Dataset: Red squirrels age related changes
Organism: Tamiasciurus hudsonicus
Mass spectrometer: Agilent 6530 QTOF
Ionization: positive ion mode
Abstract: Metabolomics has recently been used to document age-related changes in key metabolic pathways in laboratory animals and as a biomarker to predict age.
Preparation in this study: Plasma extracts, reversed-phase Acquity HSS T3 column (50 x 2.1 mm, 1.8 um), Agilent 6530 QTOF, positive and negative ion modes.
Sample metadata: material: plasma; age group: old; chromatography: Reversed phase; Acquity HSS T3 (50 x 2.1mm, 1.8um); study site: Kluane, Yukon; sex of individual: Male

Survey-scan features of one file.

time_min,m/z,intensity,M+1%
22.58,301.212,1.2e4,-
22.58,305.245,1.1e4,-
22.58,243.210,6.3e3,-
22.58,328.151,6.2e3,-
22.58,332.151,5.6e3,-
22.58,339.150,4.6e3,-
22.58,463.333,4.5e3,-
22.58,491.335,4.2e3,-
22.58,374.155,4.1e3,-
22.58,283.262,4.0e3,-
22.58,419.768,3.8e3,-
22.58,617.387,3.6e3,-
22.59,555.345,8.2e3,56
22.59,846.554,6.1e3,49
22.59,564.330,3.9e3,46
22.59,605.317,3.2e3,-
22.60,464.314,9.2e3,-
22.60,858.519,5.2e3,69
22.60,693.949,3.3e3,-
22.60,820.028,3.2e3,-
22.60,429.330,3.2e3,-
22.61,552.330,1.5e4,66
22.61,808.031,1.5e4,96
22.61,805.023,1.5e4,90
22.61,290.649,1.1e4,-
22.61,619.293,8.2e3,-
22.61,814.014,6.1e3,78
22.61,608.326,6.1e3,-
22.61,289.648,5.5e3,-
22.61,240.101,4.6e3,-
22.61,554.335,3.2e3,-
22.62,504.314,1.0e4,-
22.62,614.341,6.5e3,-
22.62,998.699,5.8e3,-
22.62,606.319,3.9e3,-
22.63,443.333,9.1e3,-
22.63,399.309,8.4e3,-
22.63,408.774,8.4e3,54
22.63,604.314,8.3e3,-
22.63,650.437,7.4e3,46
22.63,494.356,6.3e3,-
22.63,297.277,4.4e3,-
22.63,516.340,3.9e3,-
22.63,287.662,3.4e3,-
22.64,84.960,1.9e4,-
22.64,335.257,1.3e4,-
22.64,704.446,9.0e3,43
22.64,140.995,9.0e3,-
22.64,487.358,8.8e3,-
22.64,437.306,8.1e3,-
22.64,535.352,6.8e3,-
22.64,610.577,5.8e3,-
22.64,535.846,4.9e3,-
22.64,116.986,4.1e3,-
22.64,142.990,4.0e3,-
22.64,672.421,3.8e3,-
22.64,174.957,3.4e3,-
22.64,452.317,3.4e3,-
22.64,352.180,2.0e4,-
22.64,293.180,1.7e4,-
22.64,273.666,1.4e4,-
22.64,475.338,1.2e4,36
22.64,354.177,9.2e3,-
22.64,619.434,6.2e3,-
22.64,663.457,6.0e3,-
22.64,334.207,5.7e3,-
22.64,455.315,5.3e3,-
22.64,350.178,4.4e3,-
22.64,101.965,4.0e3,-
22.64,340.179,3.9e3,-
22.64,313.153,3.5e3,-
22.64,167.012,3.4e3,-
22.64,336.255,3.2e3,-
22.65,671.572,1.2e4,55
22.65,381.208,9.7e3,-
22.65,99.969,9.6e3,-
22.65,255.231,9.1e3,-
22.65,168.982,8.9e3,17
22.65,466.328,8.3e3,41
22.65,443.205,7.2e3,30
22.65,453.332,5.9e3,-
22.65,382.209,4.6e3,-
22.65,383.213,4.2e3,-
22.65,627.422,4.1e3,-
22.65,899.704,3.4e3,-
22.66,321.241,2.0e4,-
22.66,419.316,1.3e4,29
22.66,441.206,1.3e4,-
22.66,349.272,1.1e4,-
22.66,172.116,7.8e3,-
22.66,403.282,6.9e3,-
22.66,572.365,6.6e3,-
22.66,636.591,5.6e3,-
22.67,432.775,1.4e4,59
22.67,964.659,1.4e4,56
22.67,550.384,1.1e4,-
22.67,435.779,9.6e3,-
22.67,257.228,7.2e3,-
22.67,490.815,5.3e3,-
22.68,806.528,6.2e3,-
22.69,814.012,1.4e4,81
22.69,506.360,5.0e3,-
22.70,526.574,1.1e4,-
22.71,815.511,6.8e3,-
22.72,290.649,2.0e4,32
22.72,311.163,1.3e4,39
22.72,291.649,8.6e3,-
22.72,312.161,6.4e3,-
22.72,289.650,5.5e3,38
22.72,783.999,5.4e3,-
22.72,813.011,5.3e3,98
22.72,550.829,4.0e3,-
22.72,626.296,3.8e3,-
22.73,143.959,1.9e4,-
22.73,808.032,1.8e4,87
22.73,184.985,1.7e4,-
22.73,504.307,1.6e4,-
22.73,99.969,6.7e3,-
22.73,522.822,5.1e3,-
22.73,551.832,5.0e3,-
22.73,544.847,4.0e3,-
22.73,381.205,3.4e3,-
22.74,433.781,1.2e4,49
22.74,619.293,1.1e4,47
22.74,329.247,8.6e3,-
22.74,361.169,8.5e3,-
22.74,627.468,6.6e3,-
22.74,638.606,5.4e3,-
22.74,459.809,1.4e4,60
22.74,343.193,6.0e3,-
22.74,563.329,5.2e3,58
22.74,860.531,5.0e3,59
22.74,676.465,4.8e3,-
22.74,454.329,3.4e3,-
22.74,872.569,3.3e3,-
22.74,287.237,3.2e3,-
22.75,339.288,1.8e4,23
22.75,614.343,1.3e4,-
22.75,374.326,1.2e4,-
22.75,385.274,1.2e4,-
22.75,604.313,1.2e4,48
22.75,675.481,1.0e4,-
22.75,693.459,9.9e3,60
22.75,335.255,9.7e3,26
22.75,848.572,9.3e3,55
22.75,842.553,8.0e3,55
22.75,104.107,6.3e3,-
22.75,598.300,5.9e3,-
22.75,691.456,3.4e3,65
22.76,542.324,1.6e4,-
22.76,530.368,1.5e4,-
22.76,455.317,1.4e4,33
22.76,522.356,1.3e4,-
22.76,556.365,1.3e4,-
22.76,629.439,1.3e4,-
22.76,263.237,1.1e4,23
22.76,520.342,9.6e3,39
22.76,532.348,6.7e3,-
22.76,556.853,6.2e3,-
22.76,395.271,4.2e3,-
22.76,698.435,3.8e3,-
22.76,313.273,3.8e3,-
22.76,681.495,3.8e3,-
22.76,463.336,3.6e3,-
22.76,718.457,3.4e3,72
22.77,508.345,2.2e4,33
22.77,362.192,1.4e4,-
22.77,376.171,1.2e4,40
22.77,369.350,9.3e3,-
22.77,330.165,7.6e3,35
22.77,294.671,7.3e3,-
22.77,309.241,6.3e3,-
22.77,443.314,5.6e3,35
22.77,391.283,5.6e3,-
22.77,610.407,5.5e3,-
22.77,630.329,5.2e3,-
22.77,569.351,5.0e3,-
22.77,874.589,4.8e3,-
22.77,640.368,4.7e3,-
22.77,856.554,3.4e3,-
22.77,605.436,3.4e3,-
22.77,868.942,3.3e3,-
22.78,389.271,1.7e4,30
22.78,335.168,1.6e4,23
22.78,631.455,1.3e4,-
22.78,622.394,1.0e4,-
22.78,434.791,8.2e3,-
22.78,467.208,7.9e3,-
22.78,363.193,6.1e3,-
22.78,341.165,6.1e3,-
22.78,686.642,5.6e3,-
22.78,360.222,5.0e3,-
22.78,367.280,4.5e3,-
22.78,475.336,4.2e3,-
22.78,825.430,4.0e3,-
22.78,672.414,3.6e3,-
22.78,846.930,3.6e3,-
22.79,325.266,1.4e4,-
22.79,477.356,1.0e4,37
22.79,467.316,7.9e3,-
22.79,180.615,5.2e3,-
22.79,316.231,4.7e3,-
22.79,334.170,4.4e3,-
22.79,780.393,4.2e3,-
22.79,758.874,4.1e3,-
22.79,802.905,4.0e3,-
22.79,759.390,3.8e3,-
22.79,621.420,3.7e3,-
22.79,824.915,3.5e3,-
22.79,351.254,3.3e3,-
22.79,325.212,2.0e4,-
22.79,160.101,7.4e3,-
22.79,481.352,4.1e3,-
22.79,639.402,3.4e3,-
22.79,428.790,3.4e3,-
22.79,736.862,3.2e3,-
22.80,413.323,2.0e4,-
22.80,365.265,1.4e4,-
22.80,323.257,9.5e3,-
22.80,429.304,4.1e3,-
22.80,809.565,3.8e3,-
22.81,817.677,2.2e4,52
22.81,589.430,2.0e4,36
22.81,633.459,1.5e4,42
22.81,307.198,1.1e4,-
22.81,677.478,1.0e4,-
22.81,458.346,9.2e3,-
22.81,721.511,7.8e3,-
22.81,368.193,6.2e3,-
22.81,584.470,5.2e3,-
22.81,367.200,5.0e3,-
22.81,666.627,4.5e3,48
22.81,350.194,4.2e3,-
22.81,364.191,3.6e3,-
22.81,348.226,3.6e3,-
22.82,519.449,1.4e4,40
22.82,664.445,3.5e3,-
22.83,488.314,1.7e4,-
22.83,530.359,1.3e4,44
22.83,393.299,8.7e3,-
22.83,489.328,5.5e3,-
22.84,142.991,5.6e3,-
22.84,252.642,5.0e3,-
22.84,223.168,4.7e3,-
22.84,145.954,1.9e4,9
22.84,99.969,1.7e4,-
22.84,140.995,1.4e4,-
22.84,288.671,1.4e4,35
22.84,405.300,1.0e4,-
22.84,453.334,9.8e3,32
22.84,182.969,4.6e3,-
22.84,297.656,3.6e3,-
22.85,167.010,3.6e3,-
22.86,385.245,4.4e3,-
22.87,377.303,9.3e3,32
22.87,562.378,7.8e3,-
22.87,305.246,5.0e3,-
22.87,598.390,5.0e3,-
22.87,350.300,3.7e3,-
22.88,363.184,1.5e4,-
22.88,678.472,1.2e4,54
22.88,301.215,7.9e3,-
22.88,339.197,5.8e3,-
22.88,274.675,5.0e3,-
22.88,338.202,4.4e3,-
22.88,495.352,4.1e3,-
22.88,253.650,3.7e3,-
22.88,329.246,3.5e3,-
22.88,605.323,3.3e3,-
22.88,313.169,3.3e3,-
22.88,361.188,3.2e3,-
22.89,379.219,2.2e4,35
22.89,351.231,2.0e4,-
22.89,518.326,2.0e4,-
22.89,551.436,2.0e4,-
22.89,345.212,1.6e4,25
22.89,544.341,1.5e4,-
22.89,379.280,1.4e4,-
22.89,700.454,1.1e4,-
22.89,393.221,1.0e4,25
22.89,352.211,9.1e3,-
22.89,601.449,8.4e3,50
22.89,341.204,7.6e3,-
22.89,467.208,7.5e3,-
22.89,519.336,7.4e3,-
22.89,365.182,6.2e3,-
22.89,416.227,6.0e3,42
22.89,487.235,6.0e3,-
22.89,308.271,4.9e3,-
22.89,503.367,4.8e3,-
22.89,383.214,4.5e3,-
22.89,626.457,4.5e3,-
22.89,535.378,4.1e3,-
22.89,635.453,4.1e3,-
22.89,673.414,3.8e3,59
22.89,477.350,3.6e3,-
22.89,804.563,3.5e3,-
22.89,625.438,3.5e3,-
22.89,327.223,3.5e3,-
22.89,523.362,1.5e4,-
22.89,574.389,1.3e4,-
22.89,356.190,1.2e4,29
22.89,471.334,1.2e4,-
22.89,331.263,1.1e4,29
22.89,353.246,8.5e3,-
22.89,599.399,8.1e3,-
22.89,375.231,7.4e3,-
22.89,369.213,7.3e3,-
22.89,370.217,5.3e3,-
22.89,387.194,4.6e3,-
22.89,563.395,4.4e3,58
22.89,406.180,4.4e3,44
22.89,910.780,4.0e3,-
22.89,858.583,3.7e3,-
22.90,168.614,7.4e3,36
22.90,557.380,6.5e3,-
22.90,399.221,6.5e3,-
22.90,339.287,5.3e3,-
22.90,627.438,3.5e3,-
22.90,461.331,3.5e3,-
22.90,435.326,3.2e3,-
22.90,617.454,3.2e3,-
22.91,485.306,4.1e3,-
22.93,182.969,4.6e3,-
22.93,861.920,3.5e3,-
22.93,883.931,3.2e3,-
22.94,161.607,1.0e4,-
22.94,528.404,4.2e3,-
22.94,57.070,5.2e3,-
22.94,71.086,4.6e3,-
22.94,839.907,4.0e3,78
22.95,481.359,4.6e3,-
22.95,531.262,4.4e3,-
22.95,483.349,3.9e3,-
22.96,905.757,2.2e4,57
22.96,378.205,2.1e4,-
22.96,544.341,1.6e4,-
22.96,497.357,1.3e4,32
22.96,615.452,1.1e4,37
22.96,367.219,1.1e4,-
22.96,545.377,1.0e4,-
22.96,613.440,1.0e4,-
22.96,875.717,9.9e3,62
22.96,337.182,8.5e3,-
22.96,909.777,8.4e3,65
22.96,929.755,7.8e3,61
22.96,631.464,7.4e3,-
22.96,549.383,7.1e3,-
22.96,561.390,7.1e3,-
22.96,519.338,7.0e3,-
22.96,933.747,5.8e3,-
22.96,423.319,5.8e3,-
22.96,633.466,5.3e3,-
22.96,728.483,5.2e3,-
22.96,607.451,5.0e3,-
22.96,808.580,4.8e3,60
22.96,657.424,4.8e3,50
22.96,646.458,4.7e3,-
22.96,265.252,4.6e3,-
22.96,558.392,4.5e3,-
22.96,780.550,4.4e3,-
22.96,668.447,4.3e3,-
22.96,691.487,4.3e3,-
22.96,927.740,4.1e3,68
22.96,600.407,4.0e3,-
22.96,895.741,4.0e3,60
22.96,606.450,3.8e3,-
22.96,891.704,3.8e3,-
22.96,863.703,3.8e3,-
22.96,924.709,3.7e3,-
22.96,507.366,3.5e3,-
22.96,806.561,3.4e3,-
22.96,624.407,3.4e3,-
22.96,431.328,3.3e3,-
22.96,990.749,3.3e3,-
22.96,902.722,3.3e3,-
22.96,491.362,3.2e3,-
22.96,894.711,3.2e3,-
22.97,518.324,2.0e4,-
22.97,931.711,1.5e4,63
22.97,467.207,1.3e4,25
22.97,853.726,1.1e4,60
22.97,614.440,1.0e4,-
22.97,383.310,1.0e4,-
22.97,903.741,9.8e3,67
22.97,542.326,9.6e3,-
22.97,471.361,9.4e3,-
22.97,337.269,9.4e3,-
22.97,384.206,7.0e3,-
22.97,451.247,6.9e3,-
22.97,368.209,6.8e3,-
22.97,410.215,6.7e3,-
22.97,363.255,6.7e3,-
22.97,515.387,6.4e3,43
22.97,617.467,5.7e3,-
22.97,495.347,5.1e3,-
22.97,834.546,5.0e3,-
22.97,405.234,4.5e3,-
22.97,828.536,4.3e3,61
22.97,479.348,4.1e3,-
